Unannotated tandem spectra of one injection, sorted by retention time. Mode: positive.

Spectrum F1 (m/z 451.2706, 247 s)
116.112  0.437
133.109  0.474
139.047  0.459
140.068  0.771
141.091  0.504
149.064  0.563
171.154  0.548
181.120  0.481
235.133  0.422
245.163  0.437
254.158  0.444
273.158  0.422
291.151  0.489
311.221  0.459
333.211  0.511
335.186  1.000
359.077  0.474
364.150  0.481
393.226  0.437
414.208  0.422
449.246  0.481
451.269  1.000

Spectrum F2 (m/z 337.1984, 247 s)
141.095  0.380
147.090  0.380
152.133  0.472
153.088  0.373
167.067  0.338
173.139  0.380
185.004  0.324
193.086  0.331
204.138  0.373
206.062  0.394
223.121  0.507
224.138  0.324
224.168  0.338
228.168  0.338
251.128  0.324
252.826  0.437
291.002  0.338
291.165  0.408
292.187  0.401
302.211  0.345
335.140  0.352
337.200  1.000

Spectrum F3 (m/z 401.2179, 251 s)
111.078  0.349
133.108  0.491
139.084  0.309
149.105  0.377
151.075  0.366
157.086  0.332
159.098  0.337
175.093  0.314
201.056  0.349
213.107  0.446
227.094  0.411
227.135  0.320
229.145  0.371
255.142  0.320
262.188  0.343
285.188  0.303
303.169  0.309
336.863  0.337
348.150  0.349
376.387  0.314
383.244  0.314
401.217  1.000

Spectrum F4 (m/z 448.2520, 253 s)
97.090  0.407
125.094  0.537
132.082  0.383
176.149  0.376
184.108  0.389
189.107  0.401
195.100  0.370
201.039  0.432
227.128  1.000
235.130  0.395
245.141  0.364
251.135  0.358
262.121  0.383
279.088  0.444
411.144  0.389
413.219  0.593
413.279  0.370
428.240  0.370
429.238  0.401
433.270  0.364
446.201  0.364
446.259  0.370

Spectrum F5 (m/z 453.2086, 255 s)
85.066  0.201
95.050  0.184
137.056  0.208
153.093  0.191
154.058  0.256
217.078  0.201
218.119  0.215
224.093  0.201
231.035  0.218
249.060  0.393
251.128  0.188
259.159  0.184
260.046  0.201
272.131  0.205
291.156  0.205
336.659  0.235
401.248  0.222
414.266  0.184
433.208  0.188
437.243  0.218
451.261  0.358
453.209  1.000

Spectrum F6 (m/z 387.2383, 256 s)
84.962  0.959
106.037  0.643
107.090  0.663
112.076  0.571
133.027  0.582
153.084  0.673
181.131  0.622
184.108  0.612
197.101  0.571
230.103  0.633
249.075  0.561
255.320  0.643
279.105  0.684
283.171  0.561
289.218  0.561
296.104  1.000
306.132  0.653
333.210  0.653
353.239  0.816
367.211  0.592
369.244  0.592
370.223  0.571

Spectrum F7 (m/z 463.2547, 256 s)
99.084  0.657
127.112  0.420
149.056  0.482
181.096  0.497
199.116  0.420
205.084  0.434
222.157  0.461
227.125  0.846
241.111  0.413
261.111  0.636
297.896  0.441
323.134  0.531
336.203  0.406
347.294  0.490
387.189  0.455
391.217  0.434
397.165  0.420
406.033  0.434
427.249  0.490
445.244  1.000
447.302  0.427
461.247  0.573

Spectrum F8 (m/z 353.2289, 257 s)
97.062  0.109
109.066  0.191
121.102  0.165
155.106  0.185
164.897  0.203
177.135  0.138
181.083  0.182
192.010  0.156
209.115  0.132
215.062  0.115
250.146  0.159
254.130  0.144
255.171  0.118
265.136  0.171
265.171  0.168
288.194  0.138
323.130  0.118
325.138  0.132
337.177  0.124
345.249  0.209
351.219  0.132
353.227  1.000

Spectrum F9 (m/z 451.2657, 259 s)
126.061  0.224
157.093  0.228
166.161  0.232
211.023  0.211
212.098  0.256
228.102  0.228
265.158  0.285
275.170  0.211
301.175  0.232
308.146  0.244
309.167  0.252
315.119  0.215
349.242  0.244
361.031  0.236
393.197  0.224
396.757  0.260
410.141  0.240
415.228  0.236
431.232  0.252
434.408  0.248
449.256  0.492
451.269  1.000

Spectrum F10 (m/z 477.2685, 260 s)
89.058  0.532
123.044  0.577
127.072  0.487
163.115  0.514
165.084  1.000
177.058  0.496
189.047  0.549
195.108  0.504
207.094  0.504
213.112  0.522
227.127  0.504
261.153  0.549
267.111  0.585
275.071  0.585
279.128  0.496
289.161  0.766
323.231  0.504
371.122  0.541
385.162  0.595
440.205  0.541
459.261  0.991
475.266  0.784

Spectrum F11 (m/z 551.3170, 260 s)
97.066  0.307
173.081  0.317
221.098  0.317
243.119  0.307
260.203  0.283
289.167  0.293
312.148  0.346
313.072  0.283
392.232  0.317
424.136  0.434
463.327  0.288
488.329  0.283
493.288  0.356
519.016  0.322
526.987  0.322
527.095  0.327
531.279  0.278
531.313  0.395
548.322  0.288
549.304  0.278
549.311  0.342
551.324  1.000

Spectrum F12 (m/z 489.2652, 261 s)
139.070  0.769
140.068  0.621
146.100  0.600
167.069  0.737
167.108  0.642
185.112  0.631
185.134  0.589
207.102  0.631
223.139  0.610
225.112  0.653
237.069  0.600
265.134  0.663
267.130  0.610
275.133  0.589
329.149  0.631
397.284  0.674
439.230  0.979
453.252  0.674
471.252  1.000
486.283  0.589
487.161  0.653
487.232  0.610

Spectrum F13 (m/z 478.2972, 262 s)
121.037  0.337
127.081  0.300
135.090  0.332
141.091  0.358
149.105  0.311
167.074  0.311
175.153  0.332
231.111  0.521
249.144  0.337
262.108  0.311
263.107  0.284
284.182  0.337
291.114  0.326
301.161  0.300
362.094  0.300
407.179  0.295
415.242  0.284
443.266  1.000
459.254  0.679
461.274  0.353
464.260  0.374
478.292  0.295

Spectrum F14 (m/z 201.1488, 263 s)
113.059  0.465
115.044  0.597
127.108  0.175
155.141  0.491
158.052  0.123
177.991  0.237
178.984  0.324
183.151  0.386
201.148  1.000

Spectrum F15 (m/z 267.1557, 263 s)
95.050  0.286
101.067  0.286
141.126  0.188
153.122  0.245
157.021  0.201
163.072  0.303
203.139  0.170
207.008  0.241
209.144  0.170
242.725  0.107
245.044  0.107
249.151  0.210
249.176  0.161
249.201  0.165
251.158  0.241
267.155  1.000

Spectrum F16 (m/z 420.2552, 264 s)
109.066  0.760
111.082  0.670
137.093  0.530
143.074  0.700
149.025  0.530
149.100  0.650
153.122  0.530
181.048  0.650
191.124  0.570
227.127  0.520
229.145  1.000
247.240  0.720
257.073  0.620
283.144  0.490
297.183  0.570
305.072  0.610
338.899  0.610
355.114  0.540
367.251  0.520
385.254  0.560
397.220  0.700
418.216  0.510

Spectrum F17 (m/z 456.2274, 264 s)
123.079  0.098
167.108  0.113
171.100  0.098
182.160  0.098
186.842  0.109
190.113  0.184
191.075  0.111
193.167  0.121
211.094  0.364
237.091  0.146
239.125  0.195
242.100  0.120
245.139  0.207
267.118  0.527
268.126  0.205
285.118  0.166
303.165  0.096
345.182  0.120
386.196  0.107
423.080  0.096
441.150  0.111
456.227  1.000

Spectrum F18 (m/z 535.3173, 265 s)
123.044  0.602
140.072  0.327
143.110  0.313
161.057  0.384
199.144  0.265
249.150  0.261
250.156  0.379
305.187  0.261
323.098  0.289
335.165  0.275
341.175  0.289
359.239  0.318
367.203  0.280
382.278  0.270
485.380  0.332
503.258  0.422
515.308  0.517
519.328  0.265
532.379  0.270
533.268  0.365
533.309  0.777
535.323  1.000

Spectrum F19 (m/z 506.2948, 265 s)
109.105  0.389
125.094  0.337
127.056  0.326
138.143  0.389
149.056  0.326
153.021  0.434
168.104  0.337
189.121  0.337
191.842  0.314
198.009  0.383
221.112  0.303
227.132  0.309
239.143  0.366
251.119  0.571
252.232  0.320
259.091  0.406
261.118  0.434
309.078  0.371
451.304  0.326
463.241  0.354
471.188  0.509
471.254  1.000

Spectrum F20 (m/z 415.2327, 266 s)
97.104  0.584
125.096  0.491
131.006  0.365
143.100  0.252
162.081  0.262
167.108  0.262
182.061  0.271
187.095  0.294
189.114  0.421
211.112  0.294
213.109  0.243
216.183  0.304
227.129  0.622
228.123  0.262
262.124  0.248
264.266  0.285
281.184  0.262
291.114  0.248
343.179  0.257
352.198  0.271
365.194  0.262
415.238  1.000

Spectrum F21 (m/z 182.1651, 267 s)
97.969  0.288
99.049  0.425
109.030  0.375
136.124  0.238
137.096  0.387
159.968  1.000
165.089  0.350
165.140  0.456

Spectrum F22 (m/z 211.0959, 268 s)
149.059  0.981
150.061  1.000
151.109  0.661
158.107  0.697
175.109  0.321
179.064  0.165
182.058  0.651
188.029  0.560
188.078  0.578
193.122  0.257
195.124  0.881

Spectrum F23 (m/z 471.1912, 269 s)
99.047  0.190
107.051  0.148
117.035  0.179
141.008  0.171
155.107  0.153
156.096  0.179
169.118  0.166
227.060  0.356
228.060  0.236
245.071  0.348
246.080  0.151
263.081  0.392
281.141  0.153
295.188  0.158
319.136  0.174
375.220  0.148
384.187  0.151
407.204  0.158
421.273  0.164
446.201  0.203
455.223  0.213
471.195  1.000

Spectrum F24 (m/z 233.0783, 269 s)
108.053  0.409
132.098  0.376
137.133  0.322
149.941  0.362
151.065  0.470
159.101  0.342
179.008  0.329
179.937  0.107
213.924  0.369
216.145  0.255
217.105  0.369
227.058  0.335
233.080  1.000

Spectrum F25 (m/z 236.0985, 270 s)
79.054  0.442
107.086  0.692
158.159  0.542
167.028  0.500
171.102  0.517
193.106  0.400
206.057  0.592
211.040  0.208
217.119  0.433
218.146  0.408
219.142  0.600
219.216  0.325
227.061  0.408
236.097  1.000

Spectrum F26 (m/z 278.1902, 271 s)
91.053  0.171
105.069  0.177
114.082  0.184
129.072  0.194
132.057  0.213
151.114  0.213
173.123  0.142
176.044  0.168
190.888  0.129
192.096  0.161
203.085  0.200
206.099  0.171
206.199  0.177
206.948  0.200
218.111  0.300
219.119  0.155
219.183  0.210
226.166  0.139
239.097  0.190
243.165  0.171
259.024  0.161
278.193  1.000

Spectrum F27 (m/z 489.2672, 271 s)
125.094  0.368
139.112  0.349
151.114  0.362
205.141  0.500
209.128  0.408
227.131  1.000
245.136  0.651
277.102  0.421
283.156  0.388
291.196  0.388
317.162  0.375
339.221  0.421
344.230  0.355
347.179  0.454
391.221  0.375
405.196  0.415
437.305  0.388
453.278  0.388
457.245  0.421
471.249  0.526
487.193  0.415
487.281  0.362

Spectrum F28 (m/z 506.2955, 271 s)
126.077  0.399
145.122  0.356
163.110  0.399
213.130  0.362
223.133  0.350
227.132  1.000
243.116  0.368
246.138  0.607
274.171  0.319
275.206  0.362
293.188  0.479
301.172  0.344
323.116  0.325
355.234  0.325
419.209  0.337
448.235  0.331
452.293  0.423
453.252  0.595
471.255  0.724
487.249  0.331
489.278  0.344
492.264  0.362

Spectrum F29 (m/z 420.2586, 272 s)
93.073  0.414
115.110  0.399
180.070  0.654
193.122  0.459
203.131  0.474
204.084  0.474
209.081  0.571
213.125  0.489
223.088  0.451
227.132  0.489
240.898  0.459
244.121  0.474
259.155  0.429
281.124  0.474
282.098  0.489
319.141  0.414
381.158  0.511
385.214  1.000
386.212  0.496
392.126  0.414
401.292  0.526
411.225  0.459

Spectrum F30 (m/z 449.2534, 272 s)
97.064  0.273
105.074  0.379
107.051  0.323
107.084  0.823
109.028  0.263
129.056  0.338
133.065  1.000
134.066  0.576
173.094  0.268
223.136  0.384
228.126  0.394
233.083  0.328
245.138  0.268
265.139  0.323
297.132  0.293
331.147  0.293
352.246  0.263
419.128  0.344
429.193  0.424
430.135  0.263
447.238  0.374
447.301  0.348

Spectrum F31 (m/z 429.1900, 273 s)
111.045  0.379
125.094  0.364
131.088  0.417
133.059  1.000
133.108  0.561
143.124  0.394
147.118  0.530
181.005  0.500
183.106  0.386
221.118  0.379
223.100  0.470
226.050  0.424
227.130  0.523
257.213  0.402
265.087  0.364
267.153  0.386
277.152  0.591
349.197  0.394
393.224  0.500
411.237  0.644
412.249  0.689
427.221  0.553

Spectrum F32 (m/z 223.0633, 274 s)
93.070  0.232
97.993  0.199
99.122  0.203
137.091  0.150
141.957  0.141
147.116  0.157
159.973  0.186
162.981  0.180
170.092  0.190
180.086  0.190
189.132  0.203
191.001  0.278
192.006  0.278
202.100  0.131
203.074  0.101
205.082  0.183
205.164  0.124
207.030  0.291
209.015  0.317
209.046  0.124
210.013  0.147
223.064  1.000

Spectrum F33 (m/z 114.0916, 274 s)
113.061  0.077
114.069  0.119
114.092  1.000
114.154  0.015

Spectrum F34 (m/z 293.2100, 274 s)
81.067  0.732
97.025  0.521
107.084  0.634
113.061  0.718
113.092  0.634
123.057  0.859
145.098  0.662
159.116  0.620
163.118  0.606
176.083  0.930
177.135  0.620
181.152  0.634
182.947  0.648
190.076  0.634
195.097  0.859
207.139  0.648
209.153  0.563
210.019  0.774
237.155  1.000
247.081  0.253
251.198  0.577
253.146  0.817

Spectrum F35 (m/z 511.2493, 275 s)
95.088  0.219
140.065  0.215
149.095  0.219
191.105  0.223
191.133  0.251
195.108  0.296
201.096  0.227
213.125  0.243
227.166  0.255
250.099  0.239
297.018  0.247
328.038  0.227
349.168  0.283
365.172  0.243
376.233  0.235
387.197  0.251
419.677  0.215
435.287  0.215
507.531  0.255
508.494  0.239
509.237  0.348
511.255  1.000

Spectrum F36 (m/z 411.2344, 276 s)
109.065  0.171
109.103  0.139
159.118  0.240
209.078  0.174
220.156  0.174
267.098  0.143
275.163  0.258
291.202  0.160
330.133  0.150
361.095  0.157
373.189  0.167
374.242  0.206
374.288  0.185
377.230  0.216
379.244  0.206
385.189  0.160
395.250  0.146
395.285  0.164
397.248  0.202
400.854  0.185
409.268  0.233
411.235  1.000

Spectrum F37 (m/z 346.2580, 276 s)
99.041  0.311
141.091  0.288
149.066  0.363
157.123  0.250
179.106  0.278
180.188  0.255
189.116  0.311
211.137  1.000
220.135  0.241
230.003  0.264
235.130  0.288
265.226  0.245
275.163  0.292
282.218  0.255
293.091  0.302
293.260  0.260
295.234  0.297
305.204  0.363
309.166  0.274
311.270  0.297
313.232  0.316
329.018  0.264

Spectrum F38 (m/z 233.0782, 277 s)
111.045  0.193
155.104  0.445
187.106  0.504
215.130  0.395
223.115  0.571
233.080  1.000

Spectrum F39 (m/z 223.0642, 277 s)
149.025  0.559
159.967  0.456
168.093  0.824
181.054  0.368
191.086  0.647
193.108  0.647
200.980  0.529
207.035  0.515
207.102  0.824
207.131  0.559
209.015  0.368
217.078  0.750
223.063  1.000

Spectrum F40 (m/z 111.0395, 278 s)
87.003  0.415
91.027  0.476
91.090  0.224
91.877  0.088
97.029  0.538
98.890  0.177
99.012  1.000
100.048  0.122

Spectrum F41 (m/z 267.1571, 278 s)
97.062  0.483
115.960  0.474
125.097  0.345
133.098  0.483
139.049  0.302
146.950  0.371
165.125  0.302
166.120  0.422
209.116  0.431
213.029  0.517
235.047  0.276
251.213  0.328
255.183  0.526
267.156  1.000

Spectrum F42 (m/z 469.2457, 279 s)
96.045  0.356
123.044  0.305
167.069  0.276
173.128  0.339
176.123  0.281
187.114  0.281
207.137  0.391
211.118  0.362
221.077  0.310
225.112  0.310
225.160  0.379
246.141  0.270
274.033  0.310
279.028  0.328
293.180  0.328
306.150  0.339
347.143  0.368
415.214  0.287
434.321  0.287
435.283  0.281
467.245  0.299
469.239  1.000

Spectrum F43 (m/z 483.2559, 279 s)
95.056  0.659
107.084  0.419
114.054  0.535
140.074  1.000
153.090  0.442
177.091  0.535
179.037  0.457
209.052  0.419
227.142  0.542
233.076  0.419
245.132  0.465
248.141  0.442
255.082  0.434
299.102  0.411
312.158  0.434
343.202  0.434
433.303  0.597
451.153  0.473
451.229  0.496
467.216  0.419
481.222  0.457
481.284  0.457

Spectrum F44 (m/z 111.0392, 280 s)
87.004  1.000
91.023  0.831
96.056  0.805
97.027  0.870
99.013  0.922
104.091  0.130

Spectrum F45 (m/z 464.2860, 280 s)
95.046  0.416
125.097  0.435
127.079  0.403
149.066  0.448
157.096  0.377
167.113  0.428
171.098  0.422
201.163  0.383
213.038  0.357
225.172  0.377
241.138  1.000
245.137  0.500
259.153  0.961
273.093  0.390
279.238  0.396
297.132  0.455
303.186  0.493
325.121  0.383
349.209  0.357
406.129  0.448
411.229  0.390
429.183  0.370

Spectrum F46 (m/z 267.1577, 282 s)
80.031  0.089
86.100  0.478
95.050  0.634
117.085  0.578
137.096  0.656
151.036  0.489
153.017  0.078
154.056  0.678
161.133  0.467
164.061  0.723
169.087  0.556
181.119  0.545
195.100  0.667
225.085  0.767
227.112  0.411
249.145  0.700
251.201  0.500
264.243  0.322
267.156  1.000

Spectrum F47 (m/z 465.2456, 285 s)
99.044  0.512
107.090  0.280
121.100  0.327
123.044  0.251
131.088  0.284
135.120  0.256
197.118  0.289
217.046  0.270
242.119  0.256
245.153  0.294
249.108  0.261
249.135  0.237
291.090  0.318
292.136  0.308
299.157  0.308
323.209  0.265
329.198  0.294
333.199  0.322
366.179  0.308
409.280  0.246
463.257  0.370
465.239  1.000

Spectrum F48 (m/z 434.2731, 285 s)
93.070  0.414
124.992  0.453
161.093  0.414
163.110  0.516
169.121  0.469
171.138  0.500
176.081  0.438
189.110  0.531
227.133  0.430
229.143  0.727
245.134  0.656
295.154  0.461
296.238  0.461
319.190  0.430
335.231  0.461
371.141  0.531
379.266  0.414
392.201  0.414
399.238  1.000
400.237  0.445
400.281  0.438
415.266  0.461

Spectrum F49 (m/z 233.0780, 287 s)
135.080  0.263
149.015  0.219
209.127  0.163
215.126  0.148
217.104  0.237
227.052  0.148
233.077  1.000

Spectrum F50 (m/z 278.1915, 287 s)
91.053  0.533
95.048  0.286
117.069  0.286
121.063  0.292
139.119  0.221
171.139  0.457
172.137  0.296
178.091  0.281
183.033  0.206
197.112  0.256
201.098  0.281
209.064  0.211
211.075  0.216
218.113  0.276
225.088  0.241
225.145  0.256
233.131  0.216
243.175  0.211
243.209  0.302
256.137  0.347
261.179  0.281
278.193  1.000

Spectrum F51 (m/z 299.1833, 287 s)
105.071  0.071
111.084  0.091
128.044  0.119
142.096  0.111
146.038  0.044
175.151  0.144
199.164  0.124
219.057  0.064
223.130  0.071
231.099  0.139
251.235  0.115
261.047  0.077
281.171  0.104
282.212  0.106
283.188  0.069
284.196  0.093
297.180  0.126
299.181  1.000

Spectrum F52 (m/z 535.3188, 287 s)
107.088  0.480
115.073  0.440
139.112  0.453
145.100  0.433
206.796  0.500
251.120  0.393
259.085  0.420
273.152  0.626
294.141  0.453
303.224  0.440
335.185  0.387
345.201  0.380
359.209  0.580
363.134  0.373
404.016  0.380
426.231  0.567
447.280  0.573
518.305  0.387
533.272  0.507
533.314  0.473
533.370  0.413
535.324  1.000

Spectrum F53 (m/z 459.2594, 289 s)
91.055  0.395
97.101  0.415
123.088  0.354
125.092  0.354
131.083  0.340
169.118  0.367
183.146  0.340
219.136  0.354
227.121  0.422
245.144  0.374
249.176  0.442
251.185  0.388
253.143  0.333
267.143  0.408
323.159  0.388
364.143  0.333
372.889  0.395
381.188  0.340
399.243  0.395
423.113  0.381
425.156  0.367
459.264  1.000

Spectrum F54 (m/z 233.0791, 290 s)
149.059  0.350
151.078  0.288
159.013  0.288
166.202  0.038
180.094  0.363
189.044  0.275
199.127  0.244
217.107  0.344
233.076  1.000

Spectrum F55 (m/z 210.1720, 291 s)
99.053  0.484
100.099  0.891
117.089  0.469
119.087  0.188
123.081  0.383
125.030  0.422
125.059  0.508
149.063  1.000
150.936  0.406
166.817  0.148
175.080  0.078
175.098  0.523
191.144  0.453
192.071  0.383
195.119  0.461
199.102  0.570

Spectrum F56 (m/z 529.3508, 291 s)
99.043  0.567
123.085  0.463
135.080  0.348
139.051  0.323
143.106  0.348
167.103  0.500
177.087  0.323
207.182  0.342
220.106  0.342
223.142  0.390
307.215  0.530
323.188  0.415
344.156  0.439
359.243  0.506
378.237  0.329
385.232  0.366
451.270  0.354
477.319  0.488
481.029  0.335
514.258  0.354
527.315  1.000
529.349  0.896

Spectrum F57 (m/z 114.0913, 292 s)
102.535  0.191
114.091  1.000

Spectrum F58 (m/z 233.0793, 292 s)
97.076  0.357
123.084  0.381
197.006  0.135
197.124  0.405
217.107  0.556
231.063  0.238
233.079  1.000

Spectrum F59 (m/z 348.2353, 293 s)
97.100  0.458
107.047  0.389
109.065  0.319
119.993  0.306
125.095  0.382
143.110  0.354
145.100  0.299
148.121  0.431
171.104  0.333
188.061  0.333
189.112  1.000
189.140  0.674
205.116  0.354
205.158  0.382
271.089  0.306
273.126  0.312
293.228  0.319
312.235  0.403
313.204  0.340
314.213  0.326
319.109  0.382
334.761  0.299

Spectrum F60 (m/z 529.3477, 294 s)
85.069  0.130
99.047  0.112
143.065  0.101
163.115  0.198
181.983  0.110
183.103  0.136
195.097  0.116
197.157  0.101
232.076  0.120
275.166  0.110
295.110  0.129
301.167  0.114
327.224  0.116
341.183  0.101
451.305  0.130
459.306  0.112
477.316  0.147
479.334  0.164
493.292  0.105
505.276  0.105
527.293  0.110
529.347  1.000

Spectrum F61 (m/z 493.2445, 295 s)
122.069  0.619
161.138  0.441
164.071  0.729
202.104  0.475
219.089  0.449
221.118  0.559
244.258  0.500
247.212  0.602
261.137  0.432
293.150  0.458
303.193  0.492
314.100  0.551
376.218  0.458
391.261  0.441
399.280  0.509
438.271  0.458
443.095  0.415
457.330  0.492
490.242  0.517
491.263  0.475
491.308  0.636
493.238  1.000

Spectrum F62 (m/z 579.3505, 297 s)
85.066  0.843
164.148  0.698
209.074  0.698
209.153  1.000
213.122  0.687
227.145  0.795
286.177  0.723
311.242  0.928
335.086  0.747
351.218  0.698
363.074  0.698
364.067  0.698
406.189  0.795
413.231  0.698
419.165  0.723
445.299  0.735
467.251  0.735
524.369  0.795
538.286  0.723
548.499  0.795
555.051  0.783
579.344  0.879

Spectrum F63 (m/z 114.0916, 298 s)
107.248  0.082
114.093  1.000

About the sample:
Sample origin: Homo sapiens
MS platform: maXis
Sample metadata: clinical group: healthy; method: C18 reverse phase, ESI positive, maXis; material: skin swab; extract: ethanol-water (1:1)
Study: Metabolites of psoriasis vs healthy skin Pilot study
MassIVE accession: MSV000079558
